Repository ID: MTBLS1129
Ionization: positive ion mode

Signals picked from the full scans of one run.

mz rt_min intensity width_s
236.073 1.45 3.4e4 3
185.115 1.45 6.5e3 26
272.936 1.45 5.3e3 7
325.915 1.46 3.5e3 13
307.907 1.46 3.5e3 75
306.081 1.48 1.9e4 4
322.055 1.48 8.0e3 4
231.907 1.48 5.5e3 3
152.057 1.49 4.2e4 4
159.028 1.49 8.0e3 2
284.099 1.49 7.9e3 4
307.045 1.50 4.6e4 4
353.042 1.50 6.2e3 4
220.999 1.50 4.5e3 4
239.966 1.50 4.1e3 21
316.054 1.52 3.5e4 1
241.981 1.52 3.2e4 2
88.953 1.52 3.2e4 1
141.001 1.52 2.2e4 1
198.940 1.52 1.7e4 1
77.038 1.52 1.4e4 1
88.022 1.52 1.2e4 1
231.909 1.52 1.2e4 8
350.836 1.52 1.1e4 4
280.097 1.52 9.3e3 3
220.872 1.52 8.6e3 2
368.847 1.52 7.0e3 3
101.950 1.52 5.2e3 77
229.140 1.52 3.3e3 24
357.076 1.53 3.3e3 7
272.933 1.53 5.3e3 9
255.010 1.55 3.7e3 5
218.974 1.56 4.9e3 5
137.969 1.56 3.6e3 29
236.070 1.59 3.7e4 24
185.114 1.59 6.7e3 11
255.942 1.59 8.3e3 5
195.960 1.60 4.6e3 28
145.005 1.60 3.5e3 3
272.936 1.61 5.0e3 5
218.974 1.64 4.7e3 3
257.979 1.64 7.4e3 3
129.979 1.65 3.5e3 4
231.907 1.66 5.6e3 3
173.078 1.69 2.4e4 3
79.018 1.70 7.9e3 91
185.559 1.70 4.2e3 24
130.016 1.70 3.9e3 13
357.077 1.70 3.5e3 37
241.976 1.70 3.4e3 3
145.004 1.71 3.8e3 5
290.945 1.72 9.7e3 168
177.955 1.72 7.4e3 3
152.056 1.72 6.3e3 4
128.019 1.72 2.2e4 91
220.023 1.72 8.3e3 23
220.166 1.72 3.9e3 13
290.085 1.72 3.5e3 4
160.987 1.73 1.6e4 202
273.955 1.74 1.4e4 118
187.056 1.74 6.7e3 85
218.977 1.74 4.7e3 5
203.034 1.74 1.0e4 64
162.007 1.74 4.9e3 103
257.975 1.75 7.7e3 6
272.936 1.75 5.0e3 7
118.122 1.75 1.0e4 51
257.979 1.76 8.1e3 5
134.117 1.78 1.3e4 9
275.077 1.78 1.1e4 3
291.049 1.78 8.0e3 3
231.907 1.78 5.6e3 5
137.046 1.78 1.1e4 3
275.073 1.78 1.1e4 3
154.992 1.78 5.5e3 3
188.066 1.79 3.0e4 3
274.965 1.80 3.8e3 17
236.999 1.80 3.4e3 2
145.001 1.80 4.0e3 21
241.979 1.80 3.3e3 6
272.933 1.81 5.4e3 3
218.974 1.82 4.8e3 11
272.936 1.84 5.5e3 3
231.907 1.85 5.5e3 5
126.990 1.85 4.8e3 8
192.065 1.85 4.0e3 3
231.904 1.85 4.8e3 3
145.002 1.85 3.6e3 12
126.994 1.86 4.1e3 3
279.096 1.87 6.0e3 3
136.061 1.87 6.8e3 4
355.037 1.87 5.7e3 2
327.059 1.87 4.4e3 2
542.068 1.87 4.3e3 1
268.103 1.87 3.3e3 5
167.013 1.88 1.2e4 53
255.945 1.88 1.0e4 44
112.049 1.88 4.1e3 2
152.056 1.88 6.5e3 5
354.028 1.88 3.5e3 3
153.039 1.89 6.9e3 2
124.086 1.90 5.3e3 6
247.167 1.90 5.7e3 5
267.029 1.91 8.2e3 2
263.071 1.91 5.8e3 3
369.111 1.91 4.8e3 2
204.034 1.91 4.8e3 2
302.002 1.91 4.4e3 2
250.038 1.91 2.3e4 2
95.049 1.91 1.8e4 2
118.064 1.91 1.5e4 2
149.058 1.91 1.4e4 2
102.046 1.91 6.5e3 2
333.992 1.91 6.5e3 3
91.054 1.91 6.2e3 2
119.071 1.91 5.2e3 2
188.068 1.91 4.7e3 2
93.068 1.91 4.7e3 2
77.038 1.91 4.0e3 3
234.059 1.91 3.5e3 2
306.050 1.93 3.9e3 2
336.069 1.94 3.2e4 2
236.073 1.94 1.1e4 3
257.979 1.94 6.5e3 4
367.151 1.94 4.6e3 2
218.977 1.95 4.9e3 8
116.052 1.96 3.3e3 17
255.942 1.97 1.1e4 2
488.236 1.97 2.1e4 2
250.093 1.97 9.1e3 2
263.593 1.97 7.7e3 2
305.085 1.98 6.0e3 2
126.993 1.98 5.0e3 3
364.875 2.01 3.6e3 2
241.981 2.02 3.9e4 3
316.055 2.02 3.1e4 1
88.952 2.02 2.7e4 1
198.940 2.02 1.6e4 2
188.918 2.02 1.3e4 1
318.879 2.02 1.3e4 2
88.022 2.02 1.2e4 1
100.112 2.02 1.2e4 1
77.038 2.02 9.7e3 2
220.875 2.02 9.6e3 3
350.832 2.02 8.7e3 3
231.907 2.02 7.9e3 7
368.846 2.02 7.0e3 2
199.190 2.02 4.0e3 2
192.940 2.02 3.8e3 1
255.945 2.02 1.5e4 10
427.224 2.04 9.7e3 2
348.105 2.05 3.8e3 2
472.241 2.06 4.5e3 2
257.979 2.07 7.0e3 3
236.999 2.08 4.6e3 13
275.019 2.10 9.9e3 2
144.982 2.10 3.8e3 2
139.987 2.10 5.5e3 30
146.979 2.10 3.5e3 2
220.117 2.11 1.6e4 2
218.974 2.11 5.3e3 5
242.097 2.11 4.7e3 2
195.122 2.11 3.9e3 2
334.111 2.13 3.6e3 2
384.114 2.14 4.9e3 3
257.975 2.15 7.3e3 5
247.128 2.16 5.3e3 2
501.142 2.16 4.3e3 2
118.122 2.18 8.4e3 23
157.083 2.18 3.2e3 15
202.014 2.19 6.4e3 138
207.110 2.20 4.2e3 2
279.092 2.20 6.7e3 9
255.010 2.21 3.2e3 7
297.170 2.22 1.8e4 2
232.154 2.22 3.9e3 3
274.968 2.22 3.6e3 4
365.208 2.23 1.3e4 2
302.195 2.24 1.1e4 2
257.979 2.24 7.1e3 4
231.907 2.24 6.5e3 10
218.151 2.26 1.1e4 84
391.227 2.26 3.3e3 1
362.019 2.27 5.2e3 5
272.933 2.27 8.2e3 13
181.070 2.28 8.5e3 3
261.130 2.29 5.8e4 3
272.936 2.29 8.3e3 2
239.149 2.29 6.6e3 3
129.979 2.29 4.6e3 34
128.019 2.30 1.5e4 113
298.096 2.31 1.3e4 5
360.018 2.31 1.2e4 5
139.018 2.31 1.1e4 146
136.062 2.31 5.7e3 6
218.974 2.31 5.1e3 8
353.219 2.31 4.2e3 4
592.707 2.31 3.2e3 3
230.138 2.31 6.0e3 4
592.513 2.31 3.6e3 3
255.010 2.32 3.2e3 4
229.149 2.32 3.6e3 5
346.221 2.33 4.9e3 2
615.122 2.33 3.5e3 3
243.184 2.33 1.6e4 2
485.357 2.33 1.2e4 2
146.060 2.34 5.8e4 2
118.064 2.34 3.8e4 2
205.097 2.34 2.4e4 2
170.060 2.34 1.3e4 2
159.091 2.34 1.0e4 2
289.049 2.34 8.5e3 2
115.053 2.34 7.6e3 2
117.057 2.34 7.6e3 2
132.080 2.34 7.4e3 2
142.064 2.34 4.9e3 2
306.039 2.34 4.1e3 2
373.002 2.34 3.4e3 2
590.312 2.35 7.3e3 2
590.062 2.35 6.4e3 2
708.361 2.36 2.0e4 2
566.893 2.36 1.5e4 2
567.096 2.36 1.2e4 3
708.107 2.36 1.2e4 2
566.689 2.36 1.1e4 2
708.862 2.36 8.4e3 2
574.480 2.36 6.9e3 2
717.847 2.36 5.1e3 2
574.282 2.36 4.7e3 3
567.293 2.37 7.3e3 3
717.589 2.37 3.7e3 2
577.262 2.38 1.2e4 2
221.169 2.38 3.6e3 2
418.228 2.38 3.5e3 2
282.907 2.38 3.3e3 5
147.036 2.40 4.1e3 19
618.815 2.41 3.4e3 2
261.143 2.42 6.9e3 2
676.339 2.42 5.1e3 2
283.175 2.44 1.8e4 2
154.005 2.44 3.8e3 124
321.134 2.44 3.4e3 2
306.160 2.44 6.3e3 3
274.965 2.45 3.4e3 14
70.013 2.45 5.8e3 140
236.999 2.46 5.2e3 4
301.119 2.49 4.6e3 3
197.173 2.49 1.0e4 129
477.561 2.49 5.8e3 2
257.975 2.50 7.1e3 6
514.915 2.50 3.4e3 2
255.942 2.50 1.6e4 4
520.242 2.50 1.3e4 2
760.882 2.50 8.0e3 3
532.892 2.50 3.5e3 3
89.507 2.51 3.7e3 124
126.990 2.51 5.6e3 23
362.889 2.52 3.4e4 2
88.952 2.52 2.7e4 1
316.054 2.52 2.5e4 1
198.940 2.52 2.2e4 1
318.879 2.52 1.4e4 2
88.022 2.52 1.3e4 2
194.153 2.52 1.2e4 133
231.907 2.52 1.1e4 20
151.035 2.52 1.1e4 123
100.111 2.52 8.5e3 2
120.080 2.52 8.1e3 1
77.037 2.52 5.3e3 1
192.939 2.52 4.7e3 3
212.071 2.52 4.5e3 2
132.902 2.52 3.6e3 150
167.013 2.52 2.5e4 124
185.022 2.52 1.0e4 59
272.936 2.52 9.7e3 11
218.974 2.52 5.6e3 9
126.102 2.52 4.8e3 121
339.068 2.52 3.3e3 142
393.177 2.53 3.3e3 2
278.027 2.53 3.3e3 9
392.681 2.53 9.5e3 2
523.232 2.53 9.1e3 2
765.367 2.53 7.5e3 2
177.953 2.53 5.9e3 23
195.087 2.54 1.2e4 2
392.927 2.54 6.5e3 2
218.977 2.54 5.3e3 3
396.872 2.54 4.7e3 2
437.755 2.54 4.5e3 2
295.125 2.54 3.3e3 2
396.877 2.54 4.8e3 4
560.253 2.54 3.4e3 2
130.158 2.55 5.1e3 7
327.200 2.56 2.7e4 2
344.227 2.56 1.9e4 2
365.154 2.56 4.4e3 2
600.115 2.56 3.7e3 2
500.266 2.57 3.4e3 2
255.010 2.58 4.0e3 20
302.927 2.58 3.5e3 178
169.045 2.59 5.4e3 179
710.504 2.60 2.1e4 3
834.753 2.60 8.9e3 3
679.354 2.60 5.8e3 2
660.773 2.60 4.6e3 2
770.738 2.60 4.2e3 2
660.911 2.60 3.5e3 2
715.071 2.60 3.4e3 2
660.638 2.60 3.3e3 3
828.422 2.61 4.9e4 2
827.924 2.61 4.8e4 2
710.362 2.61 4.7e4 2
621.449 2.61 3.1e4 2
621.321 2.61 3.1e4 2
709.653 2.61 3.0e4 2
621.196 2.61 2.3e4 2
621.573 2.61 2.2e4 2
993.503 2.61 1.8e4 2
827.755 2.61 1.8e4 2
993.702 2.61 1.7e4 2
834.415 2.61 1.4e4 2
715.364 2.61 1.2e4 2
715.496 2.61 1.2e4 2
993.305 2.61 1.1e4 2
834.247 2.61 1.1e4 2
993.903 2.61 1.1e4 2
715.212 2.61 9.3e3 2
621.073 2.61 8.9e3 2
679.210 2.61 7.8e3 3
715.644 2.61 7.8e3 2
679.071 2.61 7.4e3 2
994.103 2.61 7.3e3 2
621.828 2.61 6.7e3 3
792.075 2.61 6.6e3 2
678.928 2.61 6.2e3 2
715.790 2.61 5.8e3 3
791.908 2.61 5.1e3 2
715.925 2.61 4.7e3 2
993.105 2.61 4.6e3 2
621.949 2.61 4.5e3 2
792.411 2.61 4.4e3 2
831.751 2.61 4.1e3 2
834.082 2.61 3.9e3 2
679.503 2.61 3.7e3 2
694.785 2.61 3.7e3 2
835.082 2.61 3.5e3 3
619.198 2.61 3.3e3 2
695.220 2.61 3.3e3 2
652.805 2.61 1.8e4 2
715.355 2.61 1.1e4 2
834.746 2.61 1.0e4 3
448.188 2.61 6.4e3 2
694.929 2.61 4.3e3 3
695.076 2.61 4.3e3 2
840.737 2.61 4.2e3 2
642.621 2.61 3.4e3 2
661.070 2.61 3.4e3 2
236.999 2.62 4.9e3 7
177.138 2.62 3.9e3 5
383.896 2.63 5.2e3 2
218.974 2.65 4.8e3 7
393.209 2.66 3.9e4 2
388.254 2.66 2.7e4 2
371.225 2.66 1.4e4 2
362.240 2.66 4.9e3 2
409.180 2.66 3.3e3 2
519.764 2.67 3.7e3 2
667.094 2.67 7.4e3 2
666.844 2.68 5.9e3 2
239.966 2.68 8.3e3 50
377.144 2.68 4.9e3 2
336.191 2.69 5.3e3 2
543.614 2.69 7.3e3 2
272.186 2.69 5.6e3 2
215.125 2.70 1.5e4 4
236.073 2.70 4.8e3 3
147.091 2.70 1.8e4 3
777.886 2.70 9.9e3 2
319.167 2.70 3.3e3 2
758.972 2.71 8.5e3 2
758.774 2.71 7.8e3 2
759.173 2.71 7.5e3 4
330.201 2.71 7.0e3 2
777.632 2.71 5.3e3 2
948.214 2.71 3.2e3 4
257.975 2.73 6.7e3 9
948.462 2.74 6.0e3 4
948.954 2.74 5.0e3 2
538.530 2.75 5.1e3 2
438.237 2.75 4.9e3 2
432.280 2.75 3.7e4 2
437.235 2.75 3.2e4 2
415.252 2.75 8.6e3 2
538.784 2.75 7.2e3 2
599.388 2.76 9.7e3 2
300.200 2.76 6.8e3 3
236.070 2.76 4.9e3 12
343.128 2.77 9.7e3 2
397.224 2.78 5.5e3 1
544.630 2.78 3.4e3 2
